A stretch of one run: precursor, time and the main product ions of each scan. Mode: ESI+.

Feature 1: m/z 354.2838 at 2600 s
| m/z | rel. int. |
|---|---|
| 103.0412 | 100 |
| 175.1069 | 60 |
| 337.2507 | 35 |
| 336.4067 | 9 |

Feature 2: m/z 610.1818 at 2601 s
| m/z | rel. int. |
|---|---|
| 355.0692 | 100 |
| 285.0089 | 28 |
| 221.0839 | 26 |
| 299.0609 | 21 |
| 239.0945 | 15 |
| 149.0445 | 15 |
| 281.0504 | 11 |
| 400.9838 | 9 |
| 415.0351 | 9 |
| 418.9943 | 9 |
| 344.9757 | 6 |
| 167.0549 | 6 |
| 489.0536 | 2 |

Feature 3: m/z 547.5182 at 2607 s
| m/z | rel. int. |
|---|---|
| 210.1530 | 100 |
| 530.5781 | 81 |
| 227.1733 | 30 |
| 529.4824 | 9 |
| 512.5109 | 4 |
| 210.9717 | 3 |
| 531.4966 | 3 |
| 209.1660 | 2 |
| 285.3084 | 2 |

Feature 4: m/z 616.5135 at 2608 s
| m/z | rel. int. |
|---|---|
| 598.5389 | 100 |
| 280.1550 | 66 |
| 599.5459 | 65 |
| 558.4094 | 48 |
| 337.4000 | 33 |
| 607.8055 | 21 |
| 308.2819 | 20 |
| 476.2841 | 19 |
| 556.7061 | 18 |
| 531.3187 | 15 |
| 141.0804 | 15 |
| 477.3741 | 14 |
| 475.5164 | 13 |
| 581.3287 | 13 |
| 585.3464 | 12 |
| 357.1409 | 12 |
| 580.3609 | 11 |
| 503.5564 | 10 |
| 574.4337 | 10 |
| 175.0909 | 10 |
| 600.5702 | 10 |
| 559.2191 | 9 |

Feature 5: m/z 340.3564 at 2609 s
| m/z | rel. int. |
|---|---|
| 322.2690 | 100 |
| 323.3799 | 52 |
| 268.3275 | 37 |
| 284.3110 | 16 |
| 248.2378 | 12 |
| 137.0943 | 11 |
| 332.1361 | 11 |
| 312.3493 | 10 |
| 298.3289 | 10 |
| 267.3329 | 8 |
| 266.1490 | 7 |
| 325.0764 | 7 |
| 182.1353 | 7 |
| 239.2777 | 6 |
| 164.1567 | 6 |
| 193.1730 | 6 |
| 324.2502 | 6 |
| 152.1296 | 6 |
| 82.0979 | 5 |
| 254.0927 | 5 |
| 185.1918 | 5 |
| 231.2400 | 4 |

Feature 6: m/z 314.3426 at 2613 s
| m/z | rel. int. |
|---|---|
| 296.3631 | 100 |
| 297.2341 | 2 |

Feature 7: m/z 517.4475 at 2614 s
| m/z | rel. int. |
|---|---|
| 405.3775 | 100 |
| 363.3611 | 18 |
| 502.5194 | 14 |
| 445.4600 | 5 |
| 406.1988 | 3 |
| 251.2937 | 2 |

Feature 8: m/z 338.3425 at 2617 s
| m/z | rel. int. |
|---|---|
| 321.3856 | 100 |
| 303.3591 | 41 |
| 320.3850 | 9 |
| 322.0178 | 5 |
| 254.3102 | 5 |
| 268.3329 | 5 |
| 212.2580 | 4 |
| 282.3130 | 3 |
| 205.2071 | 3 |
| 97.1026 | 3 |
| 179.2289 | 3 |
| 135.1271 | 2 |
| 149.1547 | 2 |
| 198.2280 | 2 |
| 296.3466 | 2 |
| 139.1203 | 2 |
| 224.2062 | 2 |
| 221.2093 | 2 |

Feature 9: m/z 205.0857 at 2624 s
| m/z | rel. int. |
|---|---|
| 149.1914 | 100 |
| 187.1805 | 50 |
| 177.2069 | 25 |
| 188.1576 | 20 |
| 104.1215 | 12 |
| 121.1589 | 9 |
| 159.1281 | 8 |
| 148.1812 | 7 |
| 164.1934 | 6 |
| 105.1171 | 6 |
| 135.1360 | 4 |
| 162.0212 | 4 |
| 109.1452 | 4 |
| 146.0911 | 2 |

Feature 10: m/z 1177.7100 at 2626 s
| m/z | rel. int. |
|---|---|
| 886.6107 | 100 |
| 885.6082 | 39 |
| 884.6061 | 14 |
| 1133.7147 | 8 |
| 1177.7032 | 7 |
| 724.5580 | 2 |
| 1159.7032 | 2 |
| 723.5583 | 2 |

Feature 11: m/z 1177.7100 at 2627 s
| m/z | rel. int. |
|---|---|
| 886.7267 | 100 |
| 885.7645 | 41 |
| 884.7455 | 15 |
| 1159.8231 | 5 |
| 887.4868 | 4 |
| 1134.0168 | 2 |

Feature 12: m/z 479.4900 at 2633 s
| m/z | rel. int. |
|---|---|
| 140.1430 | 100 |
| 360.8381 | 19 |
| 419.8514 | 18 |
| 479.4925 | 15 |
| 322.9141 | 7 |
| 263.9008 | 7 |
| 281.9113 | 4 |
| 304.9035 | 4 |
| 420.8536 | 2 |
| 361.8397 | 2 |

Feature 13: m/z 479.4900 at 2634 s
| m/z | rel. int. |
|---|---|
| 140.1103 | 100 |
| 461.5261 | 26 |
| 405.4899 | 17 |
| 462.4968 | 10 |
| 419.3967 | 4 |
| 434.5079 | 4 |
| 421.4437 | 3 |
| 443.4461 | 3 |

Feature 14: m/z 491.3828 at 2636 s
| m/z | rel. int. |
|---|---|
| 473.5146 | 100 |
| 435.3557 | 16 |
| 431.3849 | 16 |
| 455.7151 | 12 |
| 434.4297 | 12 |
| 433.4254 | 11 |
| 474.4853 | 10 |
| 391.4224 | 7 |
| 390.4250 | 7 |
| 445.4368 | 6 |
| 482.9954 | 6 |
| 295.2797 | 4 |
| 375.0355 | 3 |
| 379.3703 | 3 |
| 447.5393 | 3 |
| 123.1647 | 3 |
| 319.3421 | 3 |
| 417.4763 | 3 |
| 449.8615 | 3 |
| 342.3212 | 3 |
| 392.3031 | 2 |
| 393.3599 | 2 |

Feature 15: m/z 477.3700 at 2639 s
| m/z | rel. int. |
|---|---|
| 459.5191 | 100 |
| 460.4235 | 34 |
| 417.3609 | 15 |
| 419.4194 | 14 |
| 441.4508 | 9 |
| 403.4331 | 7 |
| 418.2889 | 6 |
| 421.3687 | 5 |
| 433.1875 | 4 |
| 349.4331 | 4 |
| 357.2822 | 4 |
| 391.8430 | 3 |
| 210.9836 | 3 |
| 458.4778 | 3 |
| 469.0286 | 3 |
| 375.3585 | 3 |
| 420.7222 | 3 |
| 405.7859 | 3 |
| 414.1212 | 3 |
| 331.4008 | 3 |
| 255.1023 | 3 |
| 370.1227 | 2 |

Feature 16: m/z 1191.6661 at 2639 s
| m/z | rel. int. |
|---|---|
| 261.0276 | 100 |
| 542.2988 | 67 |
| 900.5787 | 37 |
| 279.0381 | 35 |
| 321.0485 | 16 |
| 380.2463 | 14 |
| 170.9961 | 6 |
| 1191.6648 | 5 |
| 392.2454 | 4 |
| 394.2619 | 3 |
| 201.0065 | 3 |
| 452.2681 | 3 |
| 158.9959 | 3 |
| 434.2574 | 3 |
| 213.0069 | 3 |
| 440.2661 | 2 |
| 1147.6840 | 2 |

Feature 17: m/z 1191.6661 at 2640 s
| m/z | rel. int. |
|---|---|
| 900.6854 | 100 |
| 542.3264 | 33 |
| 1173.8009 | 16 |
| 780.6790 | 9 |
| 882.7443 | 6 |
| 662.4103 | 4 |
| 762.7688 | 4 |
| 380.2516 | 2 |
| 901.6410 | 2 |

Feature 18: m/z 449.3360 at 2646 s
| m/z | rel. int. |
|---|---|
| 431.4533 | 100 |
| 389.2855 | 23 |
| 391.3820 | 16 |
| 123.0252 | 11 |
| 432.3113 | 10 |
| 379.3731 | 10 |
| 393.3300 | 10 |
| 413.4186 | 10 |
| 403.3423 | 10 |
| 349.3181 | 7 |
| 333.3013 | 6 |
| 433.1618 | 5 |
| 373.3255 | 5 |
| 325.3806 | 5 |
| 239.1832 | 4 |
| 321.1787 | 4 |
| 125.0124 | 4 |
| 165.1186 | 4 |
| 177.1195 | 4 |
| 339.2883 | 4 |
| 153.1149 | 4 |
| 316.1503 | 4 |

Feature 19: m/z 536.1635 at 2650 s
| m/z | rel. int. |
|---|---|
| 299.0612 | 100 |
| 149.0447 | 56 |
| 281.0506 | 54 |
| 344.9761 | 34 |
| 417.8563 | 24 |
| 167.0552 | 23 |
| 415.0360 | 17 |
| 359.0279 | 14 |
| 221.0844 | 11 |
| 223.0637 | 8 |
| 358.8429 | 8 |
| 225.0427 | 8 |
| 239.0948 | 7 |
| 320.9186 | 6 |
| 476.8694 | 6 |
| 341.0170 | 5 |
| 326.9661 | 4 |
| 322.9147 | 4 |
| 261.9056 | 3 |
| 392.8488 | 3 |
| 302.9069 | 3 |
| 451.8622 | 3 |

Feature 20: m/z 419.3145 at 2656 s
| m/z | rel. int. |
|---|---|
| 275.1271 | 100 |
| 149.0410 | 39 |
| 127.1172 | 34 |
| 293.2154 | 20 |
| 85.1023 | 8 |
| 401.3202 | 7 |

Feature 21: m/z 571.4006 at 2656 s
| m/z | rel. int. |
|---|---|
| 370.3578 | 100 |
| 369.3545 | 74 |
| 123.1166 | 32 |
| 368.3515 | 30 |
| 124.1198 | 19 |
| 371.3607 | 12 |
| 312.2968 | 9 |
| 313.3002 | 7 |
| 396.3725 | 5 |
| 395.3694 | 4 |
| 311.2933 | 4 |
| 125.1235 | 3 |
| 330.3274 | 3 |
| 102.0910 | 3 |
| 329.3224 | 2 |
| 133.0861 | 2 |

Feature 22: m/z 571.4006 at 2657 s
| m/z | rel. int. |
|---|---|
| 370.3994 | 100 |
| 369.4202 | 77 |
| 368.4197 | 29 |
| 553.5187 | 9 |
| 554.4448 | 6 |
| 563.0802 | 6 |
| 452.5193 | 5 |
| 552.8931 | 4 |
| 328.3958 | 2 |

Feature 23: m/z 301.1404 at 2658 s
| m/z | rel. int. |
|---|---|
| 283.2514 | 100 |
| 145.1070 | 40 |
| 241.2097 | 31 |
| 259.2739 | 27 |
| 214.9466 | 25 |
| 181.1135 | 24 |
| 185.1413 | 17 |
| 177.0335 | 16 |
| 203.2535 | 15 |
| 213.1180 | 15 |
| 171.1091 | 14 |
| 162.1864 | 13 |
| 161.1323 | 13 |
| 189.1188 | 10 |
| 257.1263 | 10 |
| 243.1147 | 10 |
| 165.0224 | 10 |
| 157.1504 | 8 |
| 273.3251 | 8 |
| 153.1213 | 7 |
| 258.2718 | 7 |
| 238.0661 | 6 |

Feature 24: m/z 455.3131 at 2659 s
| m/z | rel. int. |
|---|---|
| 437.4174 | 100 |
| 413.4714 | 49 |
| 438.4648 | 38 |
| 436.7205 | 33 |
| 395.4783 | 33 |
| 371.1649 | 28 |
| 315.2425 | 22 |
| 419.3575 | 20 |
| 399.3960 | 19 |
| 217.1659 | 17 |
| 245.2540 | 15 |
| 411.4668 | 15 |
| 393.1101 | 14 |
| 397.4085 | 13 |
| 398.2170 | 12 |
| 175.0733 | 12 |
| 323.3277 | 12 |
| 353.4381 | 12 |
| 329.3025 | 11 |
| 209.0743 | 11 |
| 201.1003 | 11 |
| 370.2007 | 10 |

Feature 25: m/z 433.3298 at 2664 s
| m/z | rel. int. |
|---|---|
| 289.1343 | 100 |
| 275.1186 | 88 |
| 141.1179 | 68 |
| 127.0759 | 63 |
| 85.1041 | 40 |
| 293.2082 | 38 |
| 307.1925 | 35 |
| 415.4307 | 27 |
| 416.4289 | 10 |
| 321.1209 | 10 |
| 149.0197 | 8 |
| 323.0080 | 7 |
| 335.3976 | 6 |
| 141.8732 | 5 |
| 349.3807 | 5 |
| 375.2923 | 4 |
| 373.2045 | 4 |
| 387.4377 | 4 |
| 363.4373 | 3 |
| 167.1408 | 3 |
| 344.9676 | 2 |
| 287.1726 | 2 |

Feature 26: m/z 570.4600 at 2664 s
| m/z | rel. int. |
|---|---|
| 369.3545 | 100 |
| 570.4614 | 79 |
| 370.3578 | 51 |
| 368.3516 | 47 |
| 123.1165 | 46 |
| 124.1198 | 21 |
| 312.2970 | 9 |
| 329.3236 | 7 |
| 311.2943 | 5 |
| 328.3200 | 4 |
| 395.3698 | 4 |
| 396.3729 | 2 |
| 313.3015 | 2 |

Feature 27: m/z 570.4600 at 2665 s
| m/z | rel. int. |
|---|---|
| 369.3919 | 100 |
| 368.3990 | 46 |
| 370.3750 | 27 |
| 312.3292 | 4 |
| 451.5038 | 3 |
| 311.3256 | 3 |
| 395.4175 | 2 |

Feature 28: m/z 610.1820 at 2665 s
| m/z | rel. int. |
|---|---|
| 355.0690 | 100 |
| 285.0087 | 34 |
| 221.0838 | 25 |
| 299.0607 | 22 |
| 239.0943 | 18 |
| 149.0445 | 16 |
| 281.0503 | 12 |
| 415.0353 | 11 |
| 400.9837 | 9 |
| 418.9938 | 9 |
| 167.0550 | 8 |
| 344.9754 | 5 |
| 225.0424 | 3 |
| 373.0787 | 2 |

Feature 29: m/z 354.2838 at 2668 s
| m/z | rel. int. |
|---|---|
| 103.0979 | 100 |
| 175.1026 | 63 |
| 337.3209 | 32 |
| 322.4018 | 16 |
| 295.3477 | 6 |
| 304.3129 | 4 |
| 318.3380 | 2 |

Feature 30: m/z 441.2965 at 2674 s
| m/z | rel. int. |
|---|---|
| 357.4022 | 100 |
| 423.4422 | 99 |
| 315.2391 | 50 |
| 424.3488 | 48 |
| 422.4321 | 22 |
| 341.3178 | 21 |
| 381.2866 | 17 |
| 385.4381 | 16 |
| 433.4061 | 13 |
| 269.2596 | 12 |
| 283.2699 | 10 |
| 383.3142 | 10 |
| 203.1513 | 8 |
| 406.4735 | 8 |
| 343.3286 | 8 |
| 321.2232 | 7 |
| 338.3037 | 7 |
| 356.1126 | 7 |
| 231.2414 | 6 |
| 399.7577 | 6 |
| 400.3905 | 6 |
| 123.1340 | 5 |

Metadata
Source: Homo sapiens
Mass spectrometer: LTQ Orbitrap Velos
This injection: time: 48 h; material: primary human airway epithelial cells; treatment: mock infection; extract: MPLEx chloroform/methanol, organic phase; method: lipidomics, positive mode, LTQ Orbitrap Velos, HSS T3 column
Dataset: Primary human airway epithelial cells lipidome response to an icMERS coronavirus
